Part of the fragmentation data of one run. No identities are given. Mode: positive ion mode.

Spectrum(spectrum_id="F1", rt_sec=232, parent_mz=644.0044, ms2={149.0600: 31, 234.1107: 11, 327.2829: 8, 335.0759: 6, 415.3177: 7, 433.3416: 8, 602.0208: 19, 641.0120: 32, 641.5018: 8, 644.0098: 100})

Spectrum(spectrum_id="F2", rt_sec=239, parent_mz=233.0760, ms2={105.0343: 17, 180.0087: 6, 189.0147: 19, 189.1160: 7, 197.0152: 11, 201.0424: 6, 211.0175: 6, 215.0229: 12, 218.0721: 8, 233.0785: 100})

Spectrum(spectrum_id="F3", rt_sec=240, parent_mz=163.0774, ms2={89.9027: 10, 105.0362: 27, 123.0644: 7, 132.0791: 6, 135.0461: 5, 144.0977: 11, 148.0541: 10, 153.9532: 9, 160.0719: 10, 163.0759: 100})

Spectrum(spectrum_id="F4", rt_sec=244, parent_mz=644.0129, ms2={149.0588: 20, 312.1864: 7, 315.1126: 9, 433.3339: 8, 507.1944: 7, 518.0010: 11, 602.0340: 11, 611.9645: 9, 641.5153: 9, 644.0150: 100})

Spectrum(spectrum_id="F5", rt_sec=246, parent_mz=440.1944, ms2={145.0275: 41, 165.0696: 12, 177.0294: 12, 177.0537: 100, 215.0238: 14, 227.0771: 15, 233.0582: 14, 308.0664: 14, 325.1013: 19, 413.2063: 15})

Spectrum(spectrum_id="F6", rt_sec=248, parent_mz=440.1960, ms2={145.0292: 29, 149.0604: 11, 177.0525: 100, 178.0570: 7, 215.0233: 6, 233.0824: 6, 308.0603: 19, 351.0897: 9, 399.0693: 8, 417.0954: 8})

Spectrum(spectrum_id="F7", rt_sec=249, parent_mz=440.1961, ms2={117.0306: 13, 145.0296: 24, 177.0550: 100, 178.0607: 22, 179.0621: 12, 197.0135: 13, 211.0345: 11, 351.0869: 14, 399.0739: 24, 415.0054: 14})

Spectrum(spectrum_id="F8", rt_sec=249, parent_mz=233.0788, ms2={105.0313: 17, 106.0374: 10, 123.0825: 10, 163.0741: 9, 174.0931: 8, 192.9482: 8, 197.0198: 8, 210.9530: 8, 229.1203: 8, 233.0777: 100})

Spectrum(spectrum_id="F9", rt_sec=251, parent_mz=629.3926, ms2={83.0518: 14, 123.1173: 17, 281.2290: 15, 356.0558: 14, 381.3168: 54, 382.3156: 34, 399.3248: 100, 400.3306: 23, 417.3342: 51, 611.3845: 19})

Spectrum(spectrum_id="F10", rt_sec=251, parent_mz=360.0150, ms2={105.0309: 13, 149.0605: 8, 153.0919: 6, 155.1424: 6, 163.0754: 100, 164.0796: 13, 185.1288: 6, 217.9612: 6, 316.0373: 8, 358.2616: 6})

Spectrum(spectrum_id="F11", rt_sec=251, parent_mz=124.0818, ms2={102.9549: 85, 105.0336: 100, 112.0419: 62})

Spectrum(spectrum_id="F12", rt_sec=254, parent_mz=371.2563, ms2={183.1134: 40, 271.9311: 44, 296.9268: 32, 307.7144: 31, 329.1260: 32, 336.2356: 32, 349.0084: 46, 353.2443: 74, 358.0171: 39, 371.2618: 100})

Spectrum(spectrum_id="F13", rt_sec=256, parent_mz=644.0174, ms2={147.0395: 11, 149.0616: 15, 177.0593: 8, 221.1042: 9, 327.1749: 8, 334.0946: 9, 381.3176: 9, 431.3248: 12, 641.0105: 18, 644.0169: 100})

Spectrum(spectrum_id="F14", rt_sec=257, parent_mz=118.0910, ms2={98.8805: 73, 100.1080: 100})

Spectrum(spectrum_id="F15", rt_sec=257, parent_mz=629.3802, ms2={127.1037: 29, 283.2576: 20, 343.2544: 21, 381.3133: 100, 382.3188: 45, 399.3260: 90, 400.3344: 30, 417.3437: 38, 575.3526: 26, 593.3658: 26})

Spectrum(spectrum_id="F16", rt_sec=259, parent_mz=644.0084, ms2={228.0558: 9, 315.9825: 12, 333.1999: 9, 337.1107: 9, 372.0826: 14, 391.1157: 10, 478.4191: 9, 558.6260: 9, 641.0072: 16, 644.0085: 100})

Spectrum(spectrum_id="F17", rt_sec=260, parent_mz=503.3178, ms2={149.0257: 7, 158.9985: 7, 214.0114: 10, 254.9971: 8, 266.9736: 8, 272.1391: 9, 337.1063: 10, 372.6952: 7, 501.3476: 22, 503.3236: 100})

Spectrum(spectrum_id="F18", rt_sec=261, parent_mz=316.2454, ms2={85.0290: 5, 105.0342: 8, 149.0591: 100, 150.0623: 12, 316.2471: 13})

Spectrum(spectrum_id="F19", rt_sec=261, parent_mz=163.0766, ms2={105.0318: 100, 106.0320: 8, 106.0659: 15, 129.0202: 11, 137.0912: 11, 139.9814: 9, 144.0830: 11, 145.0378: 18, 148.0542: 15})

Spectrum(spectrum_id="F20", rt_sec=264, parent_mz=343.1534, ms2={105.0314: 24, 163.0746: 100, 164.0779: 12, 165.0809: 5})

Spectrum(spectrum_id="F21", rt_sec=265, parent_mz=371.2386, ms2={135.1180: 13, 149.0576: 15, 159.1167: 14, 339.0070: 14, 347.9908: 14, 348.9969: 25, 355.2602: 25, 360.0118: 19, 369.0074: 13, 371.2372: 100})

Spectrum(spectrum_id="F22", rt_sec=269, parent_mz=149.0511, ms2={97.9922: 4, 105.0337: 100, 106.0364: 7, 123.1104: 5, 123.9620: 4, 138.9579: 5})

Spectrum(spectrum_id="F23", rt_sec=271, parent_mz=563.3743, ms2={215.0238: 9, 261.0684: 7, 297.8731: 8, 337.1046: 8, 399.0792: 9, 441.0286: 7, 462.6571: 9, 501.0462: 8, 561.3538: 12, 563.3795: 100})

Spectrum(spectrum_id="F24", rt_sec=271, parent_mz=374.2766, ms2={159.1162: 7, 199.1468: 6, 239.1800: 8, 245.1516: 9, 254.2007: 6, 337.2530: 7, 355.2630: 100, 356.2655: 34, 357.2705: 6, 374.2757: 10})

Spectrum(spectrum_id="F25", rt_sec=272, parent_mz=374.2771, ms2={159.1160: 6, 199.1473: 5, 213.1634: 7, 239.1784: 12, 245.1535: 8, 254.2020: 6, 337.2516: 6, 355.2631: 100, 356.2662: 27, 374.2764: 9})

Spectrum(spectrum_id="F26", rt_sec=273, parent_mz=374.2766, ms2={199.1476: 6, 227.1785: 5, 239.1786: 9, 245.1525: 5, 254.2005: 5, 337.2513: 8, 355.2233: 5, 355.2627: 100, 356.2658: 23, 374.2783: 13})

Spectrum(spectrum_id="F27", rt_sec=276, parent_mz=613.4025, ms2={201.1635: 12, 255.2081: 11, 337.0998: 15, 365.3230: 17, 366.3220: 10, 383.3307: 100, 384.3350: 16, 401.3417: 35, 419.3539: 19, 541.3578: 12})

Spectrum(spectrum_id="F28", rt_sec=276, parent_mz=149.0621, ms2={77.0423: 2, 102.0545: 1, 105.0340: 34, 106.0374: 2, 149.0591: 100})

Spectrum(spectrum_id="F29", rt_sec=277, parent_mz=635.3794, ms2={160.9945: 11, 337.1046: 23, 429.1703: 7, 457.3158: 9, 459.3381: 51, 460.3412: 17, 491.1035: 11, 500.5984: 8, 632.2695: 7, 635.3760: 100})

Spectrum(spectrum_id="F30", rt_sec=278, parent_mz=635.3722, ms2={143.1563: 8, 239.0398: 8, 289.2007: 8, 363.9011: 7, 441.3228: 8, 459.3143: 12, 459.3454: 33, 460.3453: 13, 461.1145: 9, 635.3778: 100})

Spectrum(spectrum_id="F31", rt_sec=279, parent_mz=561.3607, ms2={127.1114: 10, 145.0998: 15, 251.1220: 15, 322.0683: 11, 338.1082: 15, 384.4644: 13, 388.1532: 10, 410.1921: 12, 526.6230: 11, 561.3568: 100})

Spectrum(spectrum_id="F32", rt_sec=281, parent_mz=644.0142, ms2={149.0607: 32, 174.9976: 10, 294.0771: 9, 365.1427: 14, 445.1195: 12, 463.1858: 9, 537.2964: 10, 576.1420: 10, 602.0295: 13, 644.0096: 100})

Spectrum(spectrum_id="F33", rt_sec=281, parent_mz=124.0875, ms2={83.0568: 11, 84.0442: 6, 124.0873: 100})

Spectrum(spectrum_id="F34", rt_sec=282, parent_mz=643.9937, ms2={149.0607: 100, 274.0941: 54, 338.1076: 42, 390.3050: 44, 400.3231: 34, 488.2285: 34, 557.0073: 39, 574.3336: 39, 622.0225: 37, 641.0034: 43})

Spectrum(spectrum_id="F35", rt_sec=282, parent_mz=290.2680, ms2={87.9969: 8, 93.0689: 6, 116.0684: 6, 143.0006: 6, 147.0792: 6, 214.0496: 10, 242.2466: 45, 247.0977: 8, 284.9429: 7, 290.2704: 100})

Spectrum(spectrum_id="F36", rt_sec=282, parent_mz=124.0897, ms2={84.0539: 6, 108.9561: 7, 113.9615: 14, 114.9682: 8, 124.0860: 100})

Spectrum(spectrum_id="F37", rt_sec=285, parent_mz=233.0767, ms2={95.0481: 7, 105.0360: 27, 125.0938: 6, 136.9638: 6, 172.0395: 6, 187.1004: 5, 202.9853: 5, 215.0131: 7, 229.0665: 5, 233.0789: 100})

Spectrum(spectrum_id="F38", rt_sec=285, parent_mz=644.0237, ms2={115.0357: 48, 194.0889: 59, 211.0547: 48, 228.2734: 49, 337.1119: 74, 381.9036: 58, 543.9800: 49, 625.3670: 49, 640.9983: 100, 642.0313: 54})

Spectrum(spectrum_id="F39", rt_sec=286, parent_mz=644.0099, ms2={89.0576: 7, 149.0575: 10, 239.1252: 8, 261.0222: 7, 282.0763: 9, 374.0279: 10, 443.1172: 7, 641.0245: 12, 642.5057: 8, 644.0135: 100})

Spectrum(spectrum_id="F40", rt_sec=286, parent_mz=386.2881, ms2={85.0119: 9, 85.0690: 10, 109.1010: 9, 135.9993: 10, 215.0370: 10, 293.1840: 11, 324.0644: 11, 327.0202: 12, 367.3394: 9, 386.2861: 100})

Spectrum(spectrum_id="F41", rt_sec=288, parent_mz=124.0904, ms2={97.0698: 53, 105.0323: 100, 112.0424: 77, 117.9609: 83})

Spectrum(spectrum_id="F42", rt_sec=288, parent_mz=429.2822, ms2={85.0263: 6, 149.0623: 11, 184.9701: 6, 215.0179: 13, 244.0440: 7, 266.8423: 7, 318.9706: 9, 384.1397: 7, 385.1196: 6, 429.2803: 100})

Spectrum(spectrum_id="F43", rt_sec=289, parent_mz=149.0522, ms2={104.9834: 5, 105.0333: 100, 121.0276: 5, 124.9596: 5})

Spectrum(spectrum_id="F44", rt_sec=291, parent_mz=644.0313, ms2={149.0606: 78, 150.0610: 39, 302.9691: 35, 336.0750: 35, 367.3758: 36, 411.3794: 39, 438.8837: 47, 525.0554: 36, 602.0186: 54, 640.9997: 100})

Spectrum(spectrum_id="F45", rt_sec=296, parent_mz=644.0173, ms2={149.0575: 5, 254.9935: 6, 313.9926: 5, 327.1289: 8, 334.0988: 11, 337.0983: 5, 441.5387: 5, 484.1310: 6, 641.0009: 11, 644.0122: 100})

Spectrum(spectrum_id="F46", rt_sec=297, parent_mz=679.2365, ms2={337.1031: 50, 338.1096: 8, 365.1349: 100, 366.1392: 24})

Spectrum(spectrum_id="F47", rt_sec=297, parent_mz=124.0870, ms2={83.0597: 5, 124.0857: 100})

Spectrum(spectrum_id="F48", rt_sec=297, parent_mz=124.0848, ms2={81.0695: 1, 83.0597: 2, 84.0468: 4, 84.9612: 5, 90.9478: 2, 95.0867: 1, 99.9458: 2, 102.9708: 2, 122.0376: 2, 124.0860: 100})

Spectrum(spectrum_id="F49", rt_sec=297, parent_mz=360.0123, ms2={80.9530: 5, 105.0336: 19, 163.0740: 100, 164.0750: 13, 199.1499: 5, 213.0994: 5, 277.1689: 5, 292.9456: 5, 310.0484: 6, 318.9676: 5})

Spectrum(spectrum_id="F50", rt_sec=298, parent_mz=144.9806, ms2={84.9573: 5, 85.0414: 9, 102.9546: 5, 104.0501: 8, 118.0767: 6, 121.9235: 6, 121.9655: 100, 122.0186: 15, 131.9599: 6, 144.9816: 42})

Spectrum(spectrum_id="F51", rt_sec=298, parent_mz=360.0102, ms2={98.9757: 5, 105.0359: 12, 163.0741: 100, 164.0789: 11, 165.0797: 5, 286.9337: 5, 292.8872: 5, 306.8517: 5, 336.0596: 4, 348.7275: 6})

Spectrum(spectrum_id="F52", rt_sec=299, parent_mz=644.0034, ms2={243.2031: 7, 310.9607: 9, 508.8675: 9, 532.1159: 8, 568.1086: 10, 622.0430: 7, 640.3389: 8, 640.9944: 9, 641.3555: 8, 644.0130: 100})

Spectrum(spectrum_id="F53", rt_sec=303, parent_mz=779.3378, ms2={158.9958: 10, 188.0135: 9, 337.1071: 9, 437.1952: 100, 438.1936: 21, 455.9143: 13, 458.9350: 12, 526.9975: 10, 608.6952: 10, 775.8755: 10})

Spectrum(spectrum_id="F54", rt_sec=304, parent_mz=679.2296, ms2={337.1027: 45, 338.1068: 17, 365.1353: 100, 366.1412: 23, 367.1409: 6})

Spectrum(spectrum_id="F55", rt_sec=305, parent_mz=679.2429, ms2={337.1038: 55, 338.1083: 10, 365.1355: 100, 366.1398: 22})

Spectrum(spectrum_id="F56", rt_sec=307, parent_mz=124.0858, ms2={81.0703: 4, 83.0613: 18, 103.9572: 7, 124.0858: 100})

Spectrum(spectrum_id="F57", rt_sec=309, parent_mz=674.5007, ms2={117.0898: 7, 131.0690: 7, 175.1318: 10, 310.0332: 5, 337.0725: 5, 337.1048: 58, 363.2419: 5, 365.1371: 100, 366.1381: 6, 674.5095: 19})

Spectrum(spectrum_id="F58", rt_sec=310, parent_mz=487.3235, ms2={149.0589: 10, 160.9931: 12, 215.0201: 8, 231.9803: 8, 244.0486: 9, 261.0318: 10, 443.4804: 8, 444.9979: 9, 464.1692: 8, 487.3234: 100})

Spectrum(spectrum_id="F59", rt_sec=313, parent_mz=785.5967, ms2={161.1301: 6, 175.1511: 5, 195.1402: 5, 337.1082: 6, 339.2720: 5, 357.2796: 100, 358.2809: 39, 359.2832: 7, 375.2908: 17, 393.2952: 6})

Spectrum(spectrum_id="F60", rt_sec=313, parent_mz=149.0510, ms2={77.0377: 6, 105.0137: 12, 105.0343: 100, 120.0527: 7, 132.1024: 9, 144.9839: 8})

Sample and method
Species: Homo sapiens
MS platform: impact
Preparation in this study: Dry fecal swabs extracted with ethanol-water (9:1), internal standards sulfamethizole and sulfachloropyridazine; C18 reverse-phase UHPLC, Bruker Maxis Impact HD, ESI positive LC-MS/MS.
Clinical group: healthy
Method: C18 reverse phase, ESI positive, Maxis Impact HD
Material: feces
Time: day 12
Extract: ethanol-water (9:1)
Title: Malawi Legume Study
